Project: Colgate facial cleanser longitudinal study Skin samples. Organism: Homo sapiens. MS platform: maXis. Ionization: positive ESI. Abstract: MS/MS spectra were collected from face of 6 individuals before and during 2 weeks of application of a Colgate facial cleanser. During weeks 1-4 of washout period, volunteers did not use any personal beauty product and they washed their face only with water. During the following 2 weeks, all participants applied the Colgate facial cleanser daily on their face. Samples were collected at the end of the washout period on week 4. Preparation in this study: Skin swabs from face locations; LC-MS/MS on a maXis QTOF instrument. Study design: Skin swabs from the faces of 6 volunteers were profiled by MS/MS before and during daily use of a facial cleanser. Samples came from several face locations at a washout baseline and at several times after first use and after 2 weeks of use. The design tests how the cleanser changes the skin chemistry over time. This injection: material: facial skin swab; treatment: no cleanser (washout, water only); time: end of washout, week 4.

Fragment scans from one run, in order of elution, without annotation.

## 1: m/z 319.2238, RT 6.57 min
- abundant [>40%]: 319.223
- low abundance [<10%]: 285.242, 303.255, 265.255, 211.203, 317.211, 141.131, 163.107, 151.095, 119.082, 189.158, 159.119, 297.125, 317.051, 259.122, 134.067, 284.248, 261.146, 283.264, 288.157, 301.222, 297.174, 303.231, 254.254, 304.263

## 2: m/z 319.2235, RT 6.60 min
- abundant [>40%]: 319.223
- less abundant [10-40%]: 317.210
- low abundance [<10%]: 247.158, 226.223, 316.917, 275.169, 235.127, 227.174, 299.259, 208.209, 277.213, 317.168, 259.185, 141.120

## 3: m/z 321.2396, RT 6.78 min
- abundant [>40%]: 321.239
- low abundance [<10%]: 141.127, 109.104, 123.079, 257.248, 281.257, 119.088, 165.164, 273.214, 263.155, 113.096, 175.144, 110.105, 303.213, 305.242, 145.084, 233.150, 245.221, 281.136, 139.136, 179.145, 237.137, 269.220, 319.167, 319.226, 167.043, 303.158, 256.778

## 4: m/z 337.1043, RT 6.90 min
- abundant [>40%]: 337.103
- less abundant [10-40%]: 313.144, 335.256
- low abundance [<10%]: 295.230, 293.121, 319.269, 97.066, 199.028, 217.038, 99.080, 257.180, 127.113, 151.109, 97.104, 301.248, 243.084, 203.050, 237.181, 215.032, 161.129, 272.243, 259.211, 171.101, 297.132, 335.120, 205.193, 226.221, 261.102

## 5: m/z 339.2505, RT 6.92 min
- abundant [>40%]: 339.248
- less abundant [10-40%]: 337.104
- low abundance [<10%]: 121.102, 217.200, 128.119, 249.139, 176.074, 85.028, 173.132, 337.214, 175.151, 263.172, 317.143, 227.055, 167.111, 195.132, 337.254, 249.109, 337.172, 303.195, 236.025, 142.995, 295.237, 217.028, 195.061, 319.267, 143.086, 225.067

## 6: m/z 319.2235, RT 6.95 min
- abundant [>40%]: 319.222
- low abundance [<10%]: 197.121, 167.969, 235.105, 222.155, 220.169, 201.157, 302.265, 139.111, 187.079, 205.152, 299.251, 302.145, 317.134, 317.201, 299.199

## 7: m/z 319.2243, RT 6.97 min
- abundant [>40%]: 319.223
- low abundance [<10%]: 173.133, 214.143, 124.120, 111.076, 251.053, 251.092, 317.133, 199.076, 236.201, 180.999, 285.344, 301.149

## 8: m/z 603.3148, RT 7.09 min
- abundant [>40%]: 603.314
- low abundance [<10%]: 483.367, 523.421, 523.361, 484.370, 499.357, 285.281, 265.095, 457.353, 525.363, 485.368

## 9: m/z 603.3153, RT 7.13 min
- abundant [>40%]: 603.314
- less abundant [10-40%]: 523.417
- low abundance [<10%]: 483.369, 524.420, 133.087, 523.361, 185.134, 601.372, 525.419, 89.058, 309.193, 195.066, 327.196, 337.112, 484.365, 239.087, 134.089, 285.290, 283.116, 283.167, 177.111, 329.310, 95.048, 436.313, 124.998, 85.099, 333.120, 403.290

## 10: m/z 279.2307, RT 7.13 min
- abundant [>40%]: 243.215, 165.133, 225.162
- less abundant [10-40%]: 261.224, 262.218, 181.124, 227.179, 121.103, 143.105, 168.110, 209.154, 193.118, 193.156, 233.132, 238.188, 193.066, 123.112, 219.207, 219.185, 191.081
- low abundance [<10%]: 95.079, 161.058

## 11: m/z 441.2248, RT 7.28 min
- abundant [>40%]: 441.224
- low abundance [<10%]: 151.098, 439.287, 142.938, 439.232, 197.080, 123.079, 407.305, 143.099, 121.103, 123.118, 152.107, 167.107, 205.124, 309.122, 203.184, 207.093, 173.103, 171.121, 407.228, 341.282, 411.319, 321.151, 226.213, 161.099, 255.216, 287.012, 227.181

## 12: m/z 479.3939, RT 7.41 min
- abundant [>40%]: 283.175, 479.388
- less abundant [10-40%]: 133.087, 177.111, 329.301, 239.153, 89.059, 383.303, 285.279, 399.278
- low abundance [<10%]: 221.140, 265.160, 477.276, 141.123, 417.314, 423.357, 197.229, 225.069, 421.347, 270.246, 424.352, 177.048, 135.114, 237.104, 241.250, 223.170, 477.342, 284.181

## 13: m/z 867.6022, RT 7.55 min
- abundant [>40%]: 867.603
- low abundance [<10%]: 529.273, 573.295, 865.562, 864.639, 530.264, 863.655, 274.145, 282.047, 574.339, 143.106, 311.225, 592.315, 219.123, 864.564, 775.557, 516.406, 626.429, 279.139, 287.197, 454.365, 469.216, 187.153, 597.187, 262.142, 95.091, 221.141, 237.170

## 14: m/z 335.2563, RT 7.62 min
- abundant [>40%]: 335.254
- low abundance [<10%]: 277.135, 333.247, 227.152, 166.170, 271.249, 155.103, 139.068, 137.130, 289.245, 209.154, 169.115, 123.113, 179.141, 277.244, 247.195, 169.160, 197.156, 135.059

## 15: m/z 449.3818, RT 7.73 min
- abundant [>40%]: 449.388, 239.151, 133.086
- less abundant [10-40%]: 177.113, 89.059
- low abundance [<10%]: 299.294, 195.124, 239.108, 240.155, 211.248, 178.120, 177.093, 117.091, 221.139, 221.114, 97.097, 91.077, 139.131

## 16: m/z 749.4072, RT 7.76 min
- abundant [>40%]: 749.405
- low abundance [<10%]: 629.460, 421.289, 383.306, 669.514, 747.487, 630.468, 113.136, 97.103, 423.325, 745.496, 361.265, 393.313, 747.531, 112.076, 745.538, 332.171, 221.117, 365.227, 349.250, 352.289, 397.260, 433.286, 478.329, 625.472, 746.500, 631.487, 271.220

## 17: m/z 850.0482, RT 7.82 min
- abundant [>40%]: 807.999, 850.048
- less abundant [10-40%]: 809.012, 675.977
- low abundance [<10%]: 847.502, 439.339, 248.926, 847.560, 373.243, 227.921, 179.102, 339.220, 523.964, 111.075, 261.958, 241.108, 393.192, 233.987, 421.139, 455.233, 460.996, 475.941, 814.549, 193.157, 276.988, 543.955, 486.331, 479.337

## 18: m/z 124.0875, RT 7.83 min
- abundant [>40%]: 124.088
- less abundant [10-40%]: 123.964
- low abundance [<10%]: 123.097, 123.108, 123.080

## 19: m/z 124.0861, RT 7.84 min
- abundant [>40%]: 124.087
- less abundant [10-40%]: 123.087
- low abundance [<10%]: 124.116, 124.043, 123.965

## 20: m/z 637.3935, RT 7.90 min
- abundant [>40%]: 637.391
- less abundant [10-40%]: 635.456, 215.033, 307.192, 244.146, 503.363, 268.075, 174.126, 365.143, 219.124, 437.247, 241.064, 181.087, 318.253, 369.142, 193.118, 279.079, 327.143, 111.080, 205.119, 407.194, 349.272, 115.073, 394.294, 228.179, 634.386, 253.230, 376.372

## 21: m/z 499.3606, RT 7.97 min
- abundant [>40%]: 497.361, 381.282
- less abundant [10-40%]: 382.293, 259.165, 381.250, 269.251, 226.222, 95.044, 433.353, 217.104, 481.410, 98.060, 123.040, 145.091, 496.331, 189.137, 441.281, 245.066, 249.151, 196.084, 415.318, 480.444, 441.326
- low abundance [<10%]: 240.111, 481.456, 201.210, 395.297, 452.889

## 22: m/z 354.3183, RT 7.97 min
- abundant [>40%]: 331.305, 225.188, 352.226
- less abundant [10-40%]: 337.272, 345.323, 337.310, 313.288, 332.307, 135.113, 265.244, 151.104, 221.188, 333.291, 153.127, 223.094, 269.133, 339.298, 175.150, 231.143, 235.214, 147.083, 213.185, 263.088, 234.107, 231.203, 352.184, 303.018, 293.277

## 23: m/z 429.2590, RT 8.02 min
- abundant [>40%]: 429.260
- less abundant [10-40%]: 427.351, 427.299, 125.088, 179.104, 427.227, 411.359, 393.342
- low abundance [<10%]: 427.384, 380.366, 228.205, 411.332, 304.300, 295.141, 385.109, 426.320, 275.264, 410.345, 397.186, 387.240, 237.111, 281.195, 413.318, 171.094, 203.171, 171.116, 412.358

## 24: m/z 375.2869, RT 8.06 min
- abundant [>40%]: 375.285
- less abundant [10-40%]: 299.290
- low abundance [<10%]: 149.059, 293.221, 303.232, 301.206, 265.099, 373.272, 133.086, 251.168, 373.180, 359.353, 121.072, 335.269, 361.291, 302.292, 173.003

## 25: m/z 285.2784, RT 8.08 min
- abundant [>40%]: 285.275, 101.059
- less abundant [10-40%]: 99.119, 222.139, 243.230, 123.045, 151.151, 238.916, 191.180, 192.109
- low abundance [<10%]: 227.118

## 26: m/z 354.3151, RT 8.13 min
- abundant [>40%]: 331.302
- less abundant [10-40%]: 332.300, 187.146, 167.152, 333.306, 349.313, 97.097, 99.046, 179.104, 105.063, 113.075, 337.298, 171.129, 330.177, 280.255, 182.087, 197.171, 274.093, 352.171, 129.075, 314.299, 321.278, 193.121

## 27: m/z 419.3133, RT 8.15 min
- abundant [>40%]: 419.316
- less abundant [10-40%]: 249.176, 175.119, 333.249
- low abundance [<10%]: 255.228, 199.139, 379.268, 417.419, 288.811, 201.123, 243.092, 321.147, 377.192, 417.292

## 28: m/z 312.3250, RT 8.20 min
- abundant [>40%]: 312.329
- less abundant [10-40%]: 270.273
- low abundance [<10%]: 222.114, 191.107, 271.265, 253.102, 238.111, 220.210, 276.166

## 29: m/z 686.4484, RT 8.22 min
- abundant [>40%]: 686.449
- less abundant [10-40%]: 684.473, 175.131, 683.972
- low abundance [<10%]: 133.083, 333.187, 419.227, 177.108, 265.155, 117.092, 527.395, 683.474, 215.149, 301.119, 424.327, 549.305, 291.215, 156.069, 379.157, 261.127, 513.378, 144.078, 273.184, 371.235, 378.222, 375.206, 315.183, 221.140

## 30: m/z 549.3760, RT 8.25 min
- abundant [>40%]: 549.371
- less abundant [10-40%]: 547.360, 547.440
- low abundance [<10%]: 243.210, 368.322, 215.122, 321.205, 109.071, 547.328, 279.156, 296.332, 243.132, 521.347, 270.139, 282.108, 528.401, 241.107, 184.102, 239.127, 293.179, 247.129, 311.152, 193.121, 197.232, 299.269, 310.232, 531.442, 123.039

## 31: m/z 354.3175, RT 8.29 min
- abundant [>40%]: 354.316, 331.303, 332.319
- less abundant [10-40%]: 332.304, 129.075, 138.134, 352.229, 308.255, 171.133, 237.226, 181.078, 109.101, 199.142, 156.183, 244.208, 350.317, 257.243, 313.299, 117.063, 223.172, 137.137, 337.302, 235.074, 237.107, 275.270, 309.288, 327.290, 235.212

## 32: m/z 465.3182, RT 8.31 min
- abundant [>40%]: 465.319
- less abundant [10-40%]: 235.131, 463.332, 282.955, 91.999, 357.059
- low abundance [<10%]: 299.072, 313.276, 432.270, 237.110, 463.425, 319.181, 463.376, 357.206, 463.283, 291.154, 211.090, 435.189, 368.095, 375.074, 89.058

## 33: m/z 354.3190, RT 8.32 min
- abundant [>40%]: 354.316, 293.285, 311.289, 153.125, 327.295, 331.303
- less abundant [10-40%]: 294.285, 314.293, 233.223, 224.196, 275.272, 206.201, 209.183, 294.140, 307.283, 279.115, 297.252, 341.302, 95.084, 223.201, 352.198, 329.286, 332.303, 312.294, 125.132, 195.172, 111.080, 121.095

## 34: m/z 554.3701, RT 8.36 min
- abundant [>40%]: 554.372
- less abundant [10-40%]: 551.370, 133.084, 102.950, 343.335, 552.384, 184.105, 189.079, 361.237, 95.081, 113.133, 115.074, 329.160, 331.171, 265.161, 228.911, 145.101, 325.162, 535.456, 189.115, 385.178, 283.266, 378.215, 537.427, 543.387, 327.307, 256.972, 421.242

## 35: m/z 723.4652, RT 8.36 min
- abundant [>40%]: 723.464
- less abundant [10-40%]: 721.498, 166.061, 720.523, 184.082, 719.402, 455.230, 720.992, 146.115, 421.229, 437.216, 705.499, 721.399, 253.128, 275.156, 183.095, 425.226, 475.376, 705.294, 287.141, 471.321, 600.465, 301.121, 131.097, 589.464, 309.174, 720.392, 433.290

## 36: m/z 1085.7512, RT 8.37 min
- abundant [>40%]: 1085.758
- less abundant [10-40%]: 997.723, 443.250, 768.508, 277.200, 1083.740, 795.544, 600.335, 456.270, 1083.670, 397.083, 546.427, 966.703, 295.146, 546.260, 276.131, 327.165, 543.173, 629.397, 280.293, 231.158, 539.204
- low abundance [<10%]: 289.062, 919.575, 693.527, 743.543, 544.385, 657.387

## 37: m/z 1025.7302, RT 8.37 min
- abundant [>40%]: 1025.734
- low abundance [<10%]: 411.264, 270.155, 455.169, 1022.767, 567.397, 954.674, 1020.815, 505.393, 913.714, 283.255, 373.237, 1023.742, 206.198, 513.304, 353.214, 231.195, 233.110, 388.155, 183.109, 1023.641, 196.123, 736.485, 278.222, 865.620, 403.188, 446.363, 631.416

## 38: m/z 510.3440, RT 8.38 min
- abundant [>40%]: 510.349
- less abundant [10-40%]: 175.135, 508.540, 210.112, 177.110, 508.315, 213.114, 244.229, 233.173, 253.287, 169.198, 231.169, 373.716, 95.086, 107.083, 195.981, 196.982, 329.315
- low abundance [<10%]: 221.087, 310.193, 183.134, 254.248, 303.239, 500.362, 277.183, 303.190, 115.112, 317.264

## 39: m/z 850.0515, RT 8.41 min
- abundant [>40%]: 808.010
- less abundant [10-40%]: 850.057, 675.979, 469.287, 809.014
- low abundance [<10%]: 431.949, 848.537, 299.941, 451.362, 847.579, 320.918, 566.425, 392.217, 385.196, 543.997, 101.096, 809.981, 98.061, 563.971, 317.930, 405.232, 597.347, 203.132, 297.935, 223.130, 459.219, 232.155, 379.224

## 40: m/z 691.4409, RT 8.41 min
- abundant [>40%]: 691.445, 689.458, 689.504
- less abundant [10-40%]: 135.101, 340.267, 349.193, 586.153, 413.266, 331.183, 197.117, 349.270, 551.422, 289.141, 329.203, 357.209, 435.215, 373.206, 688.507, 296.261, 409.206, 631.435, 267.274, 250.123, 249.191, 381.292, 672.466, 238.067, 337.095

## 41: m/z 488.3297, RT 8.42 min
- abundant [>40%]: 233.115
- less abundant [10-40%]: 305.149, 90.063, 167.088, 175.115, 303.117, 283.241, 488.325, 135.115, 234.121, 485.353, 203.179, 331.176, 471.390, 186.126, 213.141, 403.398, 437.235, 325.191, 424.404, 269.173, 482.267, 485.384, 229.143, 433.282

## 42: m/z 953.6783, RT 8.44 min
- abundant [>40%]: 953.684
- less abundant [10-40%]: 233.113, 951.639, 489.366, 187.145, 369.209, 299.266, 295.115, 583.253, 629.438, 866.626, 529.323, 173.134, 393.038, 904.606, 311.152, 420.229, 510.382, 811.524, 951.096, 375.167, 532.291, 950.666, 479.332, 283.258, 950.636, 437.295
- low abundance [<10%]: 446.232

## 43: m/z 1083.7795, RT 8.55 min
- abundant [>40%]: 1083.768
- low abundance [<10%]: 427.290, 1037.704, 621.420, 249.204, 735.365, 487.342, 227.201, 989.588, 565.215, 832.421, 175.124, 709.607, 547.467, 658.602, 1061.543, 678.491, 529.252, 970.649, 281.138, 459.197, 477.311, 535.336, 1046.770, 1007.179, 309.273, 645.312, 921.685

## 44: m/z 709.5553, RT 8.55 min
- abundant [>40%]: 709.561
- low abundance [<10%]: 221.149, 706.446, 707.508, 706.613, 441.352, 442.255, 331.083, 113.058, 198.219, 338.155, 391.253, 259.158, 89.050, 577.498, 622.001, 706.503, 707.370, 547.266, 396.367, 590.505, 101.057, 419.345, 253.160, 257.188, 271.270, 245.130, 275.188

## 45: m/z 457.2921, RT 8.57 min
- abundant [>40%]: 457.286
- less abundant [10-40%]: 171.004, 455.342, 347.156, 195.117, 267.201, 397.341, 153.076, 419.007, 397.299, 257.136, 416.324, 455.262, 454.326, 434.979, 455.228, 285.267, 303.277, 323.340, 359.167, 420.263, 297.284, 219.209, 412.332, 423.362
- low abundance [<10%]: 401.218, 440.374, 454.362

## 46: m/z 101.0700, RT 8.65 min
- abundant [>40%]: 101.069
- less abundant [10-40%]: 100.075, 100.111
- low abundance [<10%]: 101.274

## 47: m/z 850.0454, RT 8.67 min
- abundant [>40%]: 807.998, 850.050
- less abundant [10-40%]: 675.984, 319.931, 543.948
- low abundance [<10%]: 808.994, 533.378, 233.171, 387.191, 371.104, 451.947, 210.085, 175.132, 295.266, 429.289, 341.017, 106.050, 99.081, 236.958, 431.937, 543.993, 232.918, 279.951, 327.267, 340.929, 322.930, 290.924, 432.940

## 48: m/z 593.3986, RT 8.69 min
- abundant [>40%]: 593.404, 591.429, 310.310, 327.339, 313.271, 279.151
- less abundant [10-40%]: 123.079, 175.128, 273.183, 98.066, 165.088, 87.043, 115.112, 119.104, 234.185, 356.371, 591.532, 338.233, 443.338, 573.526, 237.108, 178.064, 263.182, 233.158, 590.912, 299.274, 271.113, 305.232

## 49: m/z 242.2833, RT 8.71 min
- abundant [>40%]: 242.283
- low abundance [<10%]: 151.071

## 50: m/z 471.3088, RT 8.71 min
- abundant [>40%]: 471.302
- low abundance [<10%]: 352.208, 189.109, 325.159, 115.072, 469.394, 243.059, 127.074, 469.253, 167.096, 121.100, 429.295, 435.280, 468.362, 353.200, 342.143, 125.019, 397.296, 350.341, 423.834, 137.056, 367.336, 328.135, 269.135, 237.169, 323.096, 327.138, 203.171

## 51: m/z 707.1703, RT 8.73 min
- abundant [>40%]: 707.168
- low abundance [<10%]: 372.097, 243.949, 705.554, 396.167, 705.481, 335.947, 111.067, 703.538, 359.030, 447.111, 703.504, 373.093, 189.128, 197.155, 83.048, 339.246, 431.091, 448.109, 225.066, 311.125, 322.090, 705.439, 579.553, 357.070, 432.109, 465.403, 261.124
